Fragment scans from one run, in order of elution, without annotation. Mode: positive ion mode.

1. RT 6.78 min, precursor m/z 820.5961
820.601 [999], 133.085 [358], 169.198 [235], 134.084 [227], 469.101 [151], 800.563 [145], 818.755 [141], 452.155 [125], 804.598 [125], 111.112 [119], 507.343 [117], 178.117 [115], 217.159 [115], 221.134 [113], 288.117 [113], 803.588 [113], 213.222 [111], 343.219 [111], 404.246 [111], 449.193 [111], 100.129 [108], 816.390 [108]

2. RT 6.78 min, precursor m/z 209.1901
209.187 [999], 97.026 [424], 85.098 [398], 150.138 [372], 121.103 [333], 191.183 [333], 135.114 [320], 147.075 [287], 175.090 [235], 98.877 [39]

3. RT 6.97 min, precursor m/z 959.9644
959.965 [999], 363.190 [480], 720.917 [440], 289.171 [420], 247.876 [406], 375.295 [400], 271.162 [386], 365.007 [380], 273.149 [366], 350.755 [366], 427.222 [366], 730.111 [366], 321.920 [340], 506.301 [340], 767.457 [340], 599.227 [333], 379.013 [326], 715.345 [326], 505.947 [320], 216.922 [313], 906.205 [313], 425.117 [306]

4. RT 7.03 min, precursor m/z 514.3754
505.869 [999], 133.089 [986], 506.365 [918], 507.366 [774], 414.758 [699], 508.337 [687], 221.135 [549], 232.138 [487], 495.387 [468], 199.123 [462], 514.380 [443], 155.095 [437], 309.194 [412], 509.388 [412], 315.342 [406], 462.336 [387], 89.060 [375], 323.256 [362], 85.106 [356], 361.718 [356], 394.320 [350], 252.164 [337]

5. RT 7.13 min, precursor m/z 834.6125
834.610 [999], 133.085 [276], 177.116 [227], 453.238 [170], 117.093 [156], 89.062 [154], 222.141 [147], 703.517 [142], 553.421 [138], 113.127 [122], 175.092 [122], 183.207 [122], 140.070 [119], 297.183 [119], 366.117 [119], 497.394 [119], 271.260 [115], 283.158 [115], 529.302 [115], 721.419 [115], 579.398 [113], 312.176 [108]

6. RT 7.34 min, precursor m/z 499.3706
133.086 [999], 490.865 [832], 499.369 [645], 144.082 [515], 233.178 [509], 384.240 [478], 199.126 [434], 317.707 [428], 493.335 [428], 362.210 [422], 479.043 [422], 89.065 [410], 374.268 [410], 111.072 [403], 116.085 [397], 102.067 [391], 275.220 [391], 395.734 [391], 141.166 [385], 298.154 [385], 483.234 [379], 338.159 [372]

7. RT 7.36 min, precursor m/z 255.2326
237.221 [999], 237.184 [967], 219.213 [769], 85.104 [579], 172.143 [579], 139.147 [571], 212.239 [539], 185.160 [531], 238.229 [468], 153.127 [444], 99.117 [428], 163.148 [428], 149.132 [412], 107.088 [404], 201.083 [404], 171.176 [389], 97.104 [380], 151.136 [380], 171.135 [380], 181.162 [380], 129.084 [373], 177.162 [373]

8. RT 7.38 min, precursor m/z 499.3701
496.416 [999], 133.090 [763], 384.236 [763], 298.676 [755], 497.363 [634], 392.755 [609], 221.137 [585], 490.858 [560], 139.112 [552], 118.098 [544], 254.135 [544], 490.869 [544], 141.169 [536], 491.353 [528], 299.195 [512], 499.375 [512], 224.145 [503], 232.129 [503], 239.147 [487], 177.117 [463], 225.227 [463], 127.146 [455]

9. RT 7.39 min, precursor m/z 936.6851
936.675 [999], 117.091 [528], 177.116 [484], 664.424 [371], 934.513 [346], 398.269 [339], 89.060 [327], 397.294 [327], 612.290 [320], 141.171 [276], 791.265 [276], 161.113 [270], 590.239 [270], 528.328 [264], 299.193 [258], 343.223 [251], 514.289 [251], 934.446 [251], 919.629 [232], 739.460 [226], 681.390 [220], 343.249 [207]

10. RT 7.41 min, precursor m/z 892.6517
892.659 [999], 133.086 [357], 349.215 [253], 374.279 [253], 170.008 [183], 178.125 [180], 431.354 [180], 473.136 [180], 89.058 [174], 87.046 [168], 198.229 [168], 615.398 [160], 184.072 [157], 221.131 [157], 285.281 [157], 197.229 [154], 219.129 [151], 479.387 [151], 324.250 [145], 327.242 [142], 174.107 [139], 177.111 [139]

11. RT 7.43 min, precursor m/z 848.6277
848.630 [999], 133.084 [426], 299.196 [194], 131.072 [169], 177.117 [158], 808.007 [133], 219.120 [106], 831.616 [102], 808.979 [101], 832.604 [95], 89.061 [91], 111.121 [90], 117.091 [88], 197.225 [87], 329.303 [80], 452.976 [78], 179.116 [76], 352.223 [76], 371.236 [76], 155.178 [75], 302.225 [74], 809.015 [74]

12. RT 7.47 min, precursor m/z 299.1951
299.194 [999], 97.065 [211], 254.248 [169], 281.151 [159], 295.995 [152], 256.265 [149], 185.150 [145], 163.153 [138], 186.972 [80], 284.287 [80], 282.703 [21]

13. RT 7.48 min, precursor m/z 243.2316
243.229 [999], 241.221 [938], 125.099 [913], 226.221 [863], 153.149 [839], 167.146 [826], 83.089 [789], 113.097 [765], 207.135 [728], 117.089 [715], 173.151 [617], 203.064 [419], 227.041 [419], 206.764 [382], 85.100 [308], 206.849 [271], 207.788 [247]

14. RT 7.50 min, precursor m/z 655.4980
177.111 [999], 133.086 [966], 285.283 [758], 459.272 [749], 655.506 [708], 330.082 [682], 136.085 [583], 125.095 [533], 89.060 [491], 329.309 [491], 161.110 [475], 241.251 [458], 180.136 [450], 323.098 [450], 117.089 [441], 239.149 [425], 260.862 [416], 331.307 [416], 651.955 [416], 134.094 [408], 327.206 [408], 639.397 [408]

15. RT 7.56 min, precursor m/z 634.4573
634.458 [999], 630.486 [199], 118.098 [187], 349.160 [178], 287.200 [172], 311.021 [165], 414.203 [165], 93.071 [159], 490.762 [159], 269.893 [153], 472.302 [147], 397.227 [144], 631.504 [144], 238.066 [141], 252.085 [141], 89.057 [138], 199.971 [138], 339.162 [138], 632.491 [135], 114.133 [132], 533.426 [132], 261.176 [123]

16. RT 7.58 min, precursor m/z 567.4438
177.105 [999], 89.070 [870], 270.704 [752], 341.204 [634], 458.778 [634], 565.439 [634], 134.082 [612], 176.112 [602], 133.083 [591], 247.026 [591], 371.228 [569], 191.173 [558], 252.871 [558], 283.121 [548], 249.167 [537], 423.283 [537], 363.691 [526], 169.193 [516], 365.950 [516], 87.042 [505], 325.205 [505], 247.979 [483]

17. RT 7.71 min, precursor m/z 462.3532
453.840 [999], 340.209 [992], 221.143 [824], 454.332 [824], 89.060 [795], 133.088 [751], 177.117 [729], 243.162 [627], 124.087 [620], 232.131 [598], 230.161 [591], 325.212 [561], 304.240 [547], 340.712 [518], 102.069 [510], 456.818 [510], 86.106 [496], 97.118 [496], 308.879 [489], 351.701 [489], 420.388 [474], 351.198 [460]

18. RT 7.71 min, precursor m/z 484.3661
133.088 [999], 370.742 [738], 475.855 [738], 127.151 [630], 476.353 [592], 362.216 [553], 155.101 [500], 221.132 [492], 323.942 [476], 89.059 [469], 373.211 [453], 459.277 [453], 265.169 [446], 208.988 [438], 357.278 [438], 301.193 [415], 479.823 [415], 254.137 [407], 476.298 [400], 184.885 [392], 199.123 [392], 227.128 [384]

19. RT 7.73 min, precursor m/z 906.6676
906.674 [999], 133.086 [449], 505.773 [262], 482.104 [258], 411.840 [249], 177.113 [240], 633.025 [235], 431.370 [222], 229.119 [218], 348.202 [218], 435.808 [218], 616.824 [209], 180.022 [204], 635.373 [204], 835.262 [200], 343.330 [195], 628.023 [195], 271.087 [191], 418.304 [191], 706.494 [191], 736.480 [191], 175.092 [186]

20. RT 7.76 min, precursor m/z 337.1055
337.104 [999], 168.044 [405], 335.212 [392], 303.314 [353], 121.101 [346], 268.155 [340], 331.228 [294], 149.020 [287], 296.211 [261], 254.251 [235], 184.169 [118], 320.224 [98], 335.318 [91]

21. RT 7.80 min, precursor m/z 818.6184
818.620 [999], 89.059 [633], 133.084 [572], 327.210 [381], 131.074 [377], 140.070 [346], 221.137 [321], 455.353 [321], 285.921 [301], 332.989 [301], 564.971 [286], 246.907 [281], 234.869 [271], 563.347 [261], 248.177 [256], 420.788 [256], 485.308 [251], 99.079 [246], 153.159 [246], 468.348 [246], 541.741 [236], 295.090 [231]

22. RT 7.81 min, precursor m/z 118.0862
118.085 [999], 114.129 [551], 111.931 [527], 84.144 [296], 97.345 [48]

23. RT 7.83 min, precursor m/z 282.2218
282.223 [999], 179.188 [221], 245.251 [215], 225.149 [191], 240.912 [188], 81.894 [174], 142.098 [168], 111.117 [151], 165.162 [148], 278.707 [148], 258.891 [144], 263.240 [141], 265.136 [121], 184.231 [114], 249.142 [107], 215.122 [54]

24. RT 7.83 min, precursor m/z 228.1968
193.156 [999], 228.193 [978], 212.059 [450], 118.968 [435], 90.979 [407], 175.163 [392], 112.120 [385], 105.031 [364], 135.111 [350], 211.186 [307], 149.059 [243], 96.088 [228], 183.132 [150]

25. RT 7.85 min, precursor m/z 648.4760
648.471 [999], 173.010 [176], 134.091 [172], 301.203 [170], 370.202 [147], 645.452 [142], 171.057 [129], 195.104 [129], 333.206 [127], 611.479 [127], 349.189 [111], 628.486 [109], 646.497 [109], 216.146 [104], 285.814 [104], 309.278 [99], 327.109 [99], 646.972 [99], 121.105 [95], 568.402 [95], 645.383 [95], 504.754 [93]

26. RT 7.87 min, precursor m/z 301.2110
301.210 [999], 240.237 [265], 226.027 [254], 283.178 [222], 231.142 [219], 135.104 [195], 162.907 [187], 284.169 [180], 97.063 [176], 201.131 [156], 247.845 [152], 265.146 [140], 88.980 [137]

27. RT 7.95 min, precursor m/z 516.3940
516.396 [999], 309.981 [86], 514.373 [80], 168.919 [76], 306.084 [76], 514.461 [76], 337.108 [66], 468.232 [58], 206.135 [57], 140.084 [56], 305.246 [55], 162.022 [53], 396.265 [51], 220.993 [50], 496.424 [50], 396.407 [49], 377.247 [48], 220.172 [47], 405.238 [47], 469.325 [46], 455.285 [43], 185.891 [42]

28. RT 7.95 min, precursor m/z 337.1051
337.106 [999], 303.242 [336], 107.072 [291], 335.262 [275], 318.306 [259], 303.290 [255], 279.158 [247], 217.086 [210], 145.122 [202], 335.198 [202], 201.134 [190], 319.322 [190], 85.100 [186], 128.148 [178], 309.023 [154], 211.120 [150], 253.115 [138], 237.129 [125], 274.129 [125], 322.937 [125], 242.847 [117], 145.985 [24]

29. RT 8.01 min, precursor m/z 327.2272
327.231 [999], 121.105 [447], 119.090 [417], 253.130 [392], 285.196 [386], 308.904 [374], 130.999 [337], 240.875 [337], 265.246 [337], 90.977 [294], 251.085 [294], 284.260 [270], 300.263 [239], 309.306 [233], 245.248 [208], 309.071 [135], 325.267 [135], 169.035 [37]

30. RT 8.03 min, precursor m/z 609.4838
327.229 [999], 328.229 [241], 97.061 [164], 283.262 [161], 329.288 [158], 368.250 [156], 375.253 [148], 259.233 [145], 173.125 [140], 133.085 [135], 499.387 [132], 185.114 [117], 329.226 [117], 495.127 [117], 309.277 [112], 340.224 [112], 607.386 [106], 180.072 [104], 324.812 [104], 545.323 [104], 595.573 [101], 243.166 [99]

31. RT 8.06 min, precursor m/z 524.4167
524.414 [999], 507.422 [538], 90.977 [331], 465.222 [331], 508.429 [314], 392.751 [296], 205.100 [291], 463.097 [273], 381.331 [264], 383.929 [251], 497.439 [246], 457.808 [237], 135.113 [233], 184.890 [233], 382.325 [229], 286.281 [224], 242.841 [220], 482.334 [220], 509.434 [220], 85.894 [215], 283.174 [215], 483.396 [202]

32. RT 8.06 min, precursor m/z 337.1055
151.099 [999], 267.105 [999], 320.292 [953], 221.155 [783], 111.125 [692], 335.216 [661], 319.354 [630], 254.245 [615], 85.098 [261], 210.854 [92]

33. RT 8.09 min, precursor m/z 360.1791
163.074 [999], 164.079 [695], 294.230 [309], 267.271 [283], 213.152 [278], 341.303 [258], 105.043 [252], 286.275 [252], 156.979 [227], 171.099 [221], 85.100 [216], 155.176 [196], 327.242 [160], 280.119 [144]

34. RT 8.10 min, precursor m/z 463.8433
133.087 [999], 115.113 [747], 173.115 [621], 215.145 [603], 185.079 [594], 98.960 [585], 447.451 [585], 249.215 [549], 186.144 [540], 427.071 [540], 239.153 [513], 243.174 [513], 213.036 [504], 99.117 [486], 231.203 [486], 328.236 [486], 295.828 [477], 117.094 [468], 127.144 [468], 214.156 [468], 264.144 [450], 455.316 [441]

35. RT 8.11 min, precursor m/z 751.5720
115.111 [999], 751.566 [913], 117.090 [511], 621.413 [348], 173.150 [325], 175.136 [321], 298.738 [321], 272.201 [298], 712.149 [294], 269.717 [289], 233.188 [271], 708.006 [262], 215.154 [258], 268.146 [258], 327.768 [258], 596.462 [258], 261.209 [253], 262.167 [253], 231.191 [249], 303.173 [249], 601.444 [249], 101.096 [240]

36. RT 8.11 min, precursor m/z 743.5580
173.154 [999], 115.111 [568], 307.236 [508], 272.201 [497], 232.183 [401], 118.103 [395], 133.091 [389], 371.251 [383], 241.199 [377], 359.250 [371], 301.213 [359], 117.091 [353], 289.235 [353], 397.877 [353], 101.094 [347], 356.781 [341], 327.753 [329], 547.043 [329], 308.279 [317], 451.226 [311], 365.289 [305], 395.782 [305]

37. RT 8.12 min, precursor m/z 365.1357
365.138 [999], 301.728 [343], 206.892 [318], 239.981 [318], 226.946 [288], 151.104 [283], 227.146 [273], 162.912 [268], 195.046 [268], 185.892 [263], 252.884 [263], 345.233 [263], 185.009 [259], 140.070 [249], 339.104 [229], 130.157 [219], 363.175 [219], 363.259 [219], 149.030 [214], 167.033 [214], 250.859 [209], 184.890 [199]

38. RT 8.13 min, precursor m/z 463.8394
214.158 [999], 185.147 [972], 241.202 [972], 421.357 [946], 358.259 [839], 173.154 [826], 447.404 [826], 262.895 [813], 162.136 [786], 166.953 [786], 119.098 [773], 139.081 [773], 99.119 [759], 243.179 [759], 255.171 [719], 266.018 [719], 115.110 [706], 185.128 [666], 283.198 [666], 307.250 [653], 216.761 [639], 176.141 [626]

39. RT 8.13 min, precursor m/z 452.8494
117.089 [999], 115.112 [602], 175.138 [492], 413.257 [492], 249.205 [463], 184.207 [455], 327.239 [433], 191.159 [404], 233.170 [404], 436.393 [397], 232.186 [375], 326.117 [367], 327.077 [360], 155.106 [353], 435.289 [345], 234.178 [330], 276.831 [323], 451.057 [309], 445.317 [301], 289.238 [264], 314.741 [250], 408.298 [250]

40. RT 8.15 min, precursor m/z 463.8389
173.154 [999], 117.095 [930], 446.374 [801], 115.112 [673], 233.886 [673], 276.805 [623], 455.335 [603], 89.063 [594], 158.967 [583], 214.158 [583], 265.193 [583], 314.184 [574], 81.033 [564], 429.271 [564], 92.980 [554], 349.260 [504], 99.039 [485], 175.137 [455], 308.883 [435], 445.357 [435], 207.035 [425], 427.839 [425]

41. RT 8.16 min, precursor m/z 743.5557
269.720 [999], 117.090 [749], 173.153 [720], 185.131 [528], 291.729 [492], 646.949 [485], 298.744 [478], 185.160 [464], 299.243 [457], 115.114 [435], 497.376 [435], 384.287 [414], 232.192 [407], 175.134 [400], 241.199 [392], 233.181 [371], 732.498 [364], 624.754 [357], 722.504 [357], 695.105 [335], 175.158 [328], 398.230 [328]

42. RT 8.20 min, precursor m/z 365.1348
365.131 [999], 147.123 [617], 149.025 [593], 133.103 [495], 189.000 [463], 139.112 [422], 282.994 [390], 247.241 [382], 121.039 [374], 289.117 [357], 151.092 [325], 182.995 [309], 247.129 [268], 198.238 [252], 347.286 [252], 207.937 [235], 169.102 [187], 217.033 [154], 363.225 [97], 227.029 [81], 206.835 [49], 298.315 [49]

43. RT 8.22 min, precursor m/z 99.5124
90.509 [999], 97.006 [839], 88.024 [666], 90.607 [358], 80.938 [259], 92.504 [173]

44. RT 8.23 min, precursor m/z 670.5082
670.510 [999], 215.139 [397], 396.300 [386], 201.145 [381], 177.111 [348], 186.858 [337], 206.118 [320], 300.300 [304], 635.523 [298], 447.299 [292], 273.169 [276], 283.265 [276], 415.256 [276], 465.162 [276], 506.323 [276], 466.140 [270], 227.254 [260], 628.945 [260], 667.975 [260], 204.100 [254], 575.701 [248], 605.629 [248]

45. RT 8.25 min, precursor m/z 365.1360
365.134 [999], 108.134 [547], 158.969 [521], 151.097 [513], 319.222 [487], 173.125 [443], 179.087 [443], 363.304 [426], 226.955 [382], 213.167 [374], 252.887 [374], 140.068 [348], 197.047 [321], 225.893 [321], 311.270 [321], 185.889 [313], 363.217 [313], 217.009 [295], 203.095 [226], 347.312 [200], 152.098 [148], 247.720 [122]

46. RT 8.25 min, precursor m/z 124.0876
124.089 [999], 111.811 [244]

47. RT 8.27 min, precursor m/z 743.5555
115.112 [999], 173.156 [804], 117.092 [772], 231.198 [623], 272.749 [480], 590.925 [467], 235.174 [441], 193.130 [402], 291.213 [402], 174.157 [389], 301.224 [389], 486.355 [389], 159.146 [376], 438.876 [376], 444.847 [376], 234.178 [370], 259.973 [370], 262.869 [363], 298.734 [363], 683.394 [357], 305.173 [350], 270.230 [344]

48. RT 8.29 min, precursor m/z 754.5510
173.153 [999], 754.557 [854], 115.114 [733], 751.582 [608], 752.567 [568], 241.199 [467], 269.712 [395], 298.734 [338], 117.111 [326], 272.201 [294], 108.084 [286], 359.254 [274], 174.154 [270], 243.179 [262], 383.181 [258], 648.478 [254], 469.860 [250], 301.728 [242], 356.805 [226], 463.354 [226], 489.310 [222], 544.371 [222]

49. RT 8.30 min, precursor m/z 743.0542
173.156 [999], 231.199 [853], 298.735 [818], 238.739 [655], 279.162 [637], 269.714 [612], 174.154 [594], 290.216 [560], 133.106 [542], 159.138 [525], 81.031 [517], 233.178 [517], 560.699 [517], 270.217 [508], 117.088 [500], 507.138 [500], 647.435 [491], 243.179 [482], 299.242 [482], 626.201 [482], 329.245 [474], 133.090 [465]

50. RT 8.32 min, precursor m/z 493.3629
115.111 [999], 173.153 [721], 81.029 [500], 214.155 [463], 117.091 [415], 447.291 [359], 359.265 [330], 231.282 [322], 203.172 [318], 184.914 [298], 233.203 [286], 370.302 [274], 380.815 [266], 232.199 [262], 347.285 [258], 101.102 [254], 102.100 [254], 301.717 [254], 118.098 [242], 185.135 [242], 133.979 [234], 309.274 [234]

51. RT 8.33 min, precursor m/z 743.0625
173.153 [999], 153.085 [535], 176.149 [503], 243.185 [458], 272.201 [445], 160.138 [419], 147.102 [400], 549.771 [400], 279.228 [393], 231.194 [387], 375.199 [387], 654.516 [387], 159.153 [367], 189.164 [367], 270.227 [367], 116.123 [361], 175.132 [361], 314.244 [361], 241.181 [354], 289.254 [354], 174.829 [348], 215.157 [348]

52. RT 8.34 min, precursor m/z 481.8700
115.111 [999], 173.154 [511], 233.178 [473], 117.090 [442], 91.049 [332], 291.222 [317], 463.401 [301], 465.338 [278], 243.179 [271], 101.095 [229], 231.149 [229], 261.202 [217], 99.085 [214], 232.198 [206], 234.172 [206], 442.795 [206], 113.066 [202], 175.133 [198], 413.290 [198], 311.214 [195], 203.161 [191], 347.286 [191]

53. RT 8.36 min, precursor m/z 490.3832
115.112 [999], 173.155 [799], 101.095 [480], 269.720 [465], 484.844 [420], 214.156 [375], 232.193 [363], 157.088 [356], 272.196 [348], 349.268 [348], 231.193 [322], 158.964 [284], 141.096 [269], 174.207 [269], 347.277 [269], 463.368 [269], 176.134 [265], 175.131 [257], 156.136 [254], 232.220 [250], 243.166 [250], 484.350 [250]

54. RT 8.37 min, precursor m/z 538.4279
521.439 [999], 144.115 [599], 272.270 [599], 397.033 [581], 400.805 [554], 85.113 [545], 295.086 [545], 538.427 [536], 528.009 [509], 220.937 [500], 109.064 [481], 379.211 [481], 129.075 [472], 329.306 [472], 89.059 [463], 101.060 [445], 299.295 [436], 286.985 [418], 336.050 [418], 445.036 [418], 526.667 [418], 495.384 [409]

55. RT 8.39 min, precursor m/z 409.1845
172.118 [999], 130.070 [416], 80.947 [410], 204.088 [403], 205.086 [360], 173.115 [348], 389.323 [316], 249.174 [310], 393.350 [304], 363.323 [298], 191.899 [292], 251.126 [292], 390.379 [254], 407.334 [242], 351.143 [236], 407.214 [230], 393.283 [217], 383.851 [186], 186.942 [105], 391.350 [105], 158.968 [99]

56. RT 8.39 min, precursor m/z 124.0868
124.089 [999], 124.037 [379], 124.291 [77]

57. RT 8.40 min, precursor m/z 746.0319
173.154 [999], 413.225 [378], 118.101 [358], 597.477 [338], 214.152 [328], 176.141 [323], 608.475 [303], 97.112 [298], 115.110 [283], 312.302 [278], 739.596 [278], 349.253 [273], 217.176 [268], 261.205 [259], 739.018 [253], 429.284 [249], 445.317 [249], 327.764 [244], 422.368 [244], 272.194 [239], 350.796 [239], 645.278 [234]

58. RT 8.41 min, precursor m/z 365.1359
365.139 [999], 158.960 [404], 246.929 [312], 320.869 [300], 311.860 [294], 359.857 [277], 186.000 [225], 233.051 [225], 347.275 [202], 227.878 [196], 363.274 [179], 186.190 [69], 115.967 [35]

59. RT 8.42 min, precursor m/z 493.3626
231.194 [999], 133.087 [963], 81.044 [820], 99.115 [797], 343.312 [785], 357.293 [738], 491.388 [738], 173.152 [725], 233.190 [714], 195.127 [690], 239.154 [690], 482.378 [690], 115.110 [678], 351.269 [678], 214.155 [666], 449.372 [654], 450.374 [642], 255.152 [630], 272.696 [619], 467.837 [619], 258.952 [583], 426.828 [559]

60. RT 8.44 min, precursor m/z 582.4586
133.087 [999], 582.451 [468], 539.859 [411], 185.894 [383], 121.098 [376], 158.960 [376], 540.358 [369], 301.144 [361], 560.280 [361], 406.256 [340], 477.183 [326], 330.845 [305], 537.705 [290], 239.147 [269], 282.246 [255], 327.199 [234], 500.307 [213], 549.421 [213], 260.884 [92]

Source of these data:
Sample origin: Homo sapiens
Instrument: maXis
Study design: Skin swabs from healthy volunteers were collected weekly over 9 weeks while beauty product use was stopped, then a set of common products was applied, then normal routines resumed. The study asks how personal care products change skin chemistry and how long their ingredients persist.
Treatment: personal products resumed
Method: C18 positive ESI, maXis Q-TOF
Material: skin swab, Armpit
Clinical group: healthy
Time: week 8
Project: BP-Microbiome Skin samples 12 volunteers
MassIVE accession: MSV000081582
